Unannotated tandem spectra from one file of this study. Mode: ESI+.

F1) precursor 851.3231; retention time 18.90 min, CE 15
[427.128:4]
[445.138:100]
[463.149:17]
[499.258:26]
[657.279:2]
[675.290:11]

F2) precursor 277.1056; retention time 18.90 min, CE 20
[163.028:3]
[189.044:4]
[207.055:6]
[231.139:1]
[231.175:1]
[233.070:16]
[235.170:2]
[241.123:1]
[251.081:5]
[259.116:2]
[259.134:3]
[259.170:1]
[277.106:100]

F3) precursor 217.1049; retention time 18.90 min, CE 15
[217.105:100]

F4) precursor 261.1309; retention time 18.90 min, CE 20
[261.131:100]

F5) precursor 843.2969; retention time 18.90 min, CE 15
[445.139:100]
[463.149:16]
[491.233:2]
[667.266:3]

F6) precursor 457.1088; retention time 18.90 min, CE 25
[253.082:2]
[271.092:4]
[281.076:100]
[281.173:3]
[295.044:4]
[313.055:2]
[355.066:5]
[383.060:7]
[411.057:2]
[429.066:2]

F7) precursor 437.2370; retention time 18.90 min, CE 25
[261.075:2]
[437.237:100]

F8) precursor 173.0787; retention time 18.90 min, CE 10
[131.930:1]
[132.004:1]
[145.102:1]
[149.941:2]
[150.014:2]
[173.079:100]

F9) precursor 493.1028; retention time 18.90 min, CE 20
[159.116:4]
[169.965:4]
[201.955:3]
[234.033:8]
[248.012:14]
[248.968:4]
[260.049:7]
[262.028:8]
[270.033:8]
[274.064:5]
[276.043:5]
[277.052:9]
[278.023:36]
[278.059:17]
[279.027:3]
[288.044:15]
[290.023:9]
[291.030:3]
[304.039:3]
[307.026:4]
[318.054:26]
[318.082:4]
[318.169:8]
[319.026:7]
[319.059:3]
[320.033:11]
[332.034:90]
[333.037:11]
[334.013:14]
[336.065:34]
[350.044:21]
[390.076:10]
[394.034:100]
[395.037:12]
[434.065:11]
[452.076:16]

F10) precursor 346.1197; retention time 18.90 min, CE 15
[328.108:1]
[346.120:100]

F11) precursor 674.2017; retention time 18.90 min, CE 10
[245.113:1]
[277.051:6]
[278.059:1]
[318.054:3]
[332.033:2]
[336.064:11]
[338.095:20]
[339.099:2]
[349.072:18]
[352.059:2]
[356.106:1]
[360.064:2]
[377.067:4]
[378.074:4]
[382.085:68]
[383.088:8]
[394.034:18]
[396.137:2]
[400.095:3]
[408.085:3]
[422.117:2]
[434.065:37]
[435.069:5]
[440.127:77]
[441.131:10]
[452.075:100]
[453.081:18]
[498.170:4]
[499.177:13]
[616.105:1]
[656.191:4]
[674.201:9]

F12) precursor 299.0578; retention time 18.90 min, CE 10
[200.000:1]
[239.037:5]
[239.059:2]
[253.195:1]
[256.909:2]
[257.070:8]
[258.030:6]
[270.935:1]
[275.080:1]
[275.879:1]
[276.040:2]
[299.058:100]

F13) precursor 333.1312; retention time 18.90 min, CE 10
[333.097:1]
[333.131:100]
[333.205:2]

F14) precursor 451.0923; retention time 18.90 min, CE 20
[199.021:4]
[274.144:8]
[275.059:83]
[275.089:10]
[275.124:8]
[275.147:16]
[275.162:16]
[293.032:1]
[293.070:100]
[301.058:4]
[311.081:2]
[317.070:16]
[335.080:2]
[391.069:1]
[451.097:1]

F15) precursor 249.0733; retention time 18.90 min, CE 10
[61.039:1]
[207.101:1]
[207.969:1]
[208.018:1]
[208.943:2]
[208.977:1]
[209.049:1]
[216.064:1]
[226.954:4]
[226.988:2]
[231.102:1]
[249.073:100]

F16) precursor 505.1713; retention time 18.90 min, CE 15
[197.081:4]
[293.139:5]
[294.142:12]
[427.130:1]
[445.139:100]
[446.099:8]
[463.149:20]
[464.111:32]

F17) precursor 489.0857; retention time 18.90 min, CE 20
[313.109:3]
[313.133:3]
[349.096:17]
[363.155:2]
[367.106:49]
[368.066:31]
[385.117:7]
[386.077:22]
[409.128:8]
[429.053:36]
[447.063:100]
[465.074:16]
[470.078:2]
[489.085:2]

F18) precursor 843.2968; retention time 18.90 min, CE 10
[444.084:2]
[445.082:4]
[445.139:100]
[463.149:16]
[491.232:3]
[621.169:1]
[667.264:29]

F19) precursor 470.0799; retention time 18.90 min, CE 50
[56.965:11]
[171.033:32]
[178.227:6]
[183.033:10]
[189.044:50]
[201.043:9]
[207.054:10]
[210.020:8]
[220.029:18]
[226.015:21]
[228.031:19]
[238.015:8]
[239.023:22]
[240.030:7]
[241.038:7]
[243.018:7]
[244.025:37]
[249.032:10]
[256.025:8]
[257.033:30]
[258.041:15]
[259.049:5]
[275.045:4]
[294.078:5]
[306.078:9]
[308.094:17]
[309.064:7]
[324.089:6]
[326.104:21]
[334.072:55]
[335.081:8]
[337.060:6]
[349.096:91]
[352.083:100]
[367.107:60]
[370.094:9]

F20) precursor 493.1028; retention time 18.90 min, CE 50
[55.933:8]
[117.069:13]
[118.077:22]
[119.085:44]
[123.043:6]
[132.957:6]
[144.958:18]
[145.100:5]
[157.965:11]
[159.116:40]
[168.958:8]
[169.965:12]
[174.012:5]
[174.968:7]
[184.952:11]
[185.960:7]
[186.968:6]
[190.007:5]
[191.015:11]
[192.023:100]
[193.030:6]
[194.038:11]
[202.018:8]
[204.023:8]
[206.038:13]
[214.043:26]
[216.023:33]
[216.059:6]
[220.018:8]
[232.018:6]
[232.054:20]
[234.033:17]
[237.020:5]
[244.018:8]
[245.025:11]
[260.049:31]

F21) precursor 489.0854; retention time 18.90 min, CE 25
[295.099:1]
[313.107:3]
[313.133:4]
[313.162:4]
[324.077:5]
[349.096:44]
[351.075:2]
[363.155:1]
[365.091:5]
[367.106:100]
[368.067:28]
[383.102:4]
[385.117:11]
[386.078:15]
[390.122:3]
[409.128:4]
[429.053:19]
[447.063:45]
[465.074:5]

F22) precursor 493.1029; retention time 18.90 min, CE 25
[159.115:6]
[169.965:9]
[187.976:6]
[192.022:12]
[201.955:7]
[213.955:8]
[231.965:14]
[234.033:20]
[238.028:6]
[246.033:7]
[248.012:16]
[248.968:8]
[260.048:18]
[262.028:12]
[270.033:13]
[274.064:12]
[276.043:7]
[277.051:14]
[278.023:48]
[278.059:29]
[286.028:7]
[288.043:15]
[290.023:13]
[307.026:6]
[318.054:41]
[319.026:11]
[319.059:7]
[320.033:13]
[332.033:100]
[333.037:12]
[334.013:26]
[336.065:22]
[350.044:15]
[390.076:7]
[394.034:44]
[453.031:6]

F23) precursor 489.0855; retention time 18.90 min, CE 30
[295.099:5]
[295.121:3]
[307.065:1]
[313.014:1]
[313.107:6]
[313.131:3]
[324.077:11]
[349.096:60]
[351.076:3]
[365.091:2]
[367.106:100]
[368.067:29]
[385.117:10]
[386.078:8]
[390.123:1]
[429.053:8]
[447.064:12]

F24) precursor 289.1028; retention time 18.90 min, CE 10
[171.138:1]
[220.935:1]
[246.880:3]
[247.092:1]
[260.907:1]
[271.092:3]
[271.169:2]
[271.206:2]
[289.103:100]

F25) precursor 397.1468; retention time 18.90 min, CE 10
[203.127:1]
[205.121:1]
[221.114:46]
[221.153:1]
[222.117:2]
[222.148:3]
[271.153:4]
[309.116:1]
[323.058:1]
[351.049:1]
[356.034:3]
[356.107:3]
[357.100:21]
[363.144:1]
[373.896:1]
[374.118:1]
[375.002:1]
[375.111:6]
[397.147:100]

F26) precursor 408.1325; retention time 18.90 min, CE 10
[74.020:1]
[83.025:1]
[184.882:1]
[185.081:26]
[197.081:23]
[197.117:13]
[215.128:22]
[293.138:100]
[311.148:11]
[314.024:1]
[328.175:85]
[333.247:1]
[364.190:2]
[367.040:6]
[367.069:68]
[373.096:1]
[385.048:12]
[385.080:19]
[404.221:1]
[408.133:12]

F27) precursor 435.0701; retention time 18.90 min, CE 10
[145.122:1]
[239.149:1]
[317.196:2]
[353.098:2]
[355.113:1]
[435.070:100]

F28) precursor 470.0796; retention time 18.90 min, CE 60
[56.965:38]
[171.033:47]
[183.033:8]
[189.044:100]
[193.016:9]
[194.013:8]
[201.043:8]
[202.019:11]
[207.054:23]
[210.020:29]
[213.007:16]
[220.029:41]
[223.999:7]
[226.015:26]
[228.031:63]
[238.015:24]
[239.023:40]
[240.031:18]
[242.010:15]
[243.018:10]
[244.025:47]
[246.041:7]
[249.032:6]
[256.026:26]
[257.033:45]
[258.041:26]
[291.054:10]
[308.093:12]
[309.065:20]
[324.088:8]
[326.103:16]
[334.072:27]
[337.060:11]
[349.096:15]
[352.083:42]
[367.106:10]

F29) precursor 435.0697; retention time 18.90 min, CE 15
[163.132:2]
[259.092:1]
[259.131:1]
[317.195:2]
[331.116:1]
[339.081:2]
[353.097:14]
[355.113:3]
[435.069:100]

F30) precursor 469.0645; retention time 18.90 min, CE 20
[239.022:4]
[249.042:10]
[251.081:3]
[267.053:4]
[275.126:3]
[293.032:12]
[293.103:1]
[293.136:5]
[293.173:2]
[294.040:13]
[311.043:100]
[311.117:1]
[325.058:1]
[334.059:12]
[355.069:2]

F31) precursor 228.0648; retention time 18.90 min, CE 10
[114.065:6]
[114.971:6]
[142.991:8]
[144.992:27]
[145.954:4]
[162.007:5]
[163.002:100]
[163.940:5]
[163.965:21]
[164.006:4]
[164.999:4]
[181.013:20]
[181.951:7]
[181.975:4]
[183.117:3]
[185.984:2]
[186.018:21]
[186.956:84]
[186.980:43]
[187.959:3]
[199.112:4]
[200.014:2]
[204.967:32]
[204.991:3]
[205.002:4]
[205.030:3]
[206.012:3]
[207.059:2]
[208.067:3]
[209.117:4]
[216.065:8]
[224.023:8]
[228.066:4]

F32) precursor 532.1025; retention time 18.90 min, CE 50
[107.049:17]
[133.064:6]
[144.958:6]
[147.080:7]
[159.080:9]
[161.961:6]
[178.979:5]
[179.987:7]
[180.994:7]
[182.002:9]
[200.999:6]
[202.007:9]
[203.015:100]
[204.022:8]
[204.994:13]
[206.002:10]
[215.015:6]
[216.994:6]
[218.002:15]
[219.010:19]
[230.002:6]
[231.010:27]
[232.018:8]
[233.026:17]
[249.021:24]
[251.036:20]
[273.021:5]
[296.049:13]
[308.049:6]
[309.057:17]
[310.065:11]
[321.057:26]
[339.067:33]
[340.075:49]
[341.078:6]
[358.086:18]

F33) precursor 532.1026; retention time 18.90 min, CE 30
[107.049:4]
[203.015:4]
[218.002:3]
[230.002:3]
[233.997:4]
[248.013:5]
[249.020:23]
[251.036:8]
[267.031:4]
[273.021:4]
[277.047:4]
[296.049:8]
[303.031:3]
[308.049:9]
[309.056:4]
[310.065:5]
[321.057:7]
[326.060:8]
[327.067:6]
[338.058:7]
[339.067:44]
[340.075:59]
[341.078:9]
[356.069:17]
[357.078:43]
[358.086:100]
[359.089:13]
[375.089:7]
[380.071:3]
[398.080:3]
[410.081:3]
[411.089:6]
[416.091:28]
[417.096:6]
[429.099:6]
[446.102:5]

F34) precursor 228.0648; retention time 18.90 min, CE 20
[84.959:11]
[102.969:4]
[114.066:10]
[114.971:24]
[116.996:4]
[119.975:20]
[121.064:3]
[135.007:7]
[142.991:6]
[144.992:27]
[145.954:5]
[162.007:5]
[163.002:100]
[163.940:27]
[163.965:33]
[164.006:5]
[164.999:6]
[181.013:20]
[181.951:36]
[181.975:6]
[182.926:3]
[183.117:8]
[183.982:3]
[184.965:4]
[185.067:4]
[186.018:8]
[186.956:24]
[186.980:13]
[199.112:15]
[200.014:4]
[204.967:11]
[204.991:3]
[205.031:3]
[206.039:5]
[224.023:8]
[228.066:3]

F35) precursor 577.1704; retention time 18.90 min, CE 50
[56.964:4]
[128.985:4]
[144.980:9]
[162.991:5]
[182.995:4]
[183.032:5]
[203.000:4]
[203.038:18]
[205.016:4]
[207.033:5]
[209.010:3]
[215.038:4]
[217.053:6]
[218.995:4]
[219.032:4]
[221.010:7]
[221.048:34]
[223.006:4]
[233.048:10]
[235.064:8]
[239.059:7]
[251.059:3]
[293.085:5]
[309.079:4]
[311.095:41]
[312.099:4]
[321.080:4]
[323.095:24]
[327.090:5]
[329.106:30]
[339.090:6]
[341.106:100]
[342.109:13]
[359.116:100]
[360.120:13]
[369.101:4]

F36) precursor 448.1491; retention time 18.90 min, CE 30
[190.986:2]
[214.111:6]
[219.138:2]
[232.122:17]
[232.996:2]
[256.122:17]
[260.117:4]
[268.122:7]
[271.086:5]
[274.133:15]
[284.117:78]
[285.121:5]
[286.132:9]
[288.112:5]
[292.122:22]
[296.116:2]
[297.101:4]
[298.133:4]
[300.112:8]
[302.128:62]
[303.131:3]
[310.133:34]
[311.135:2]
[312.112:60]
[313.115:6]
[314.127:5]
[316.142:2]
[328.143:2]
[330.122:100]
[331.125:9]
[336.112:2]
[342.122:21]
[353.138:2]
[372.133:9]
[408.161:11]
[420.154:5]

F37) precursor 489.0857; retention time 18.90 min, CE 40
[85.028:2]
[146.060:1]
[189.043:1]
[197.081:1]
[250.990:3]
[257.033:3]
[257.994:2]
[295.101:1]
[295.122:6]
[309.053:3]
[313.132:3]
[324.077:6]
[334.073:9]
[335.080:4]
[349.096:100]
[352.083:18]
[353.043:4]
[358.043:1]
[365.091:4]
[367.107:76]
[367.134:1]
[368.066:12]
[370.095:1]
[385.117:4]
[390.122:2]

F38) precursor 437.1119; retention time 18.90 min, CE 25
[235.099:7]
[239.020:4]
[253.072:2]
[253.110:4]
[261.078:7]
[261.089:6]
[262.142:3]
[273.079:2]
[279.089:97]
[280.093:9]
[289.074:6]
[297.100:100]
[298.103:9]
[299.058:4]
[302.105:3]
[303.089:22]
[304.093:2]
[307.084:18]
[313.110:9]
[317.069:6]
[320.116:2]
[321.100:33]
[322.103:3]
[331.121:4]
[333.100:7]
[335.079:3]
[337.095:2]
[347.079:19]
[349.095:5]
[357.100:17]
[358.103:2]
[373.095:2]
[375.111:6]
[377.090:33]
[378.094:4]
[419.101:2]

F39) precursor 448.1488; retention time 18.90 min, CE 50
[56.965:15]
[57.069:2]
[84.959:7]
[98.975:19]
[105.070:4]
[110.975:8]
[116.986:14]
[119.085:3]
[126.970:25]
[128.986:12]
[144.980:80]
[146.996:6]
[158.996:8]
[162.991:45]
[167.996:4]
[170.996:7]
[172.975:4]
[178.231:3]
[190.986:6]
[214.111:25]
[227.095:2]
[232.122:86]
[242.106:5]
[250.132:17]
[256.122:18]
[260.117:10]
[268.122:2]
[274.133:17]
[284.117:100]
[285.120:9]
[286.133:5]
[292.122:12]
[302.127:73]
[303.131:6]
[310.132:12]
[330.122:5]

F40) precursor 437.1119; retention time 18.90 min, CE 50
[56.964:11]
[84.959:1]
[98.975:6]
[115.006:14]
[116.985:6]
[133.017:8]
[134.996:2]
[157.017:3]
[159.116:1]
[175.027:1]
[175.043:1]
[215.074:22]
[216.078:2]
[217.053:1]
[217.090:2]
[231.069:3]
[233.085:100]
[234.088:9]
[235.064:2]
[235.100:10]
[245.085:5]
[251.095:19]
[252.098:2]
[253.111:2]
[256.101:3]
[261.080:2]
[263.095:5]
[275.095:13]
[276.098:1]
[279.090:4]
[293.106:2]
[303.090:5]

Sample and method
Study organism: Homo sapiens
Data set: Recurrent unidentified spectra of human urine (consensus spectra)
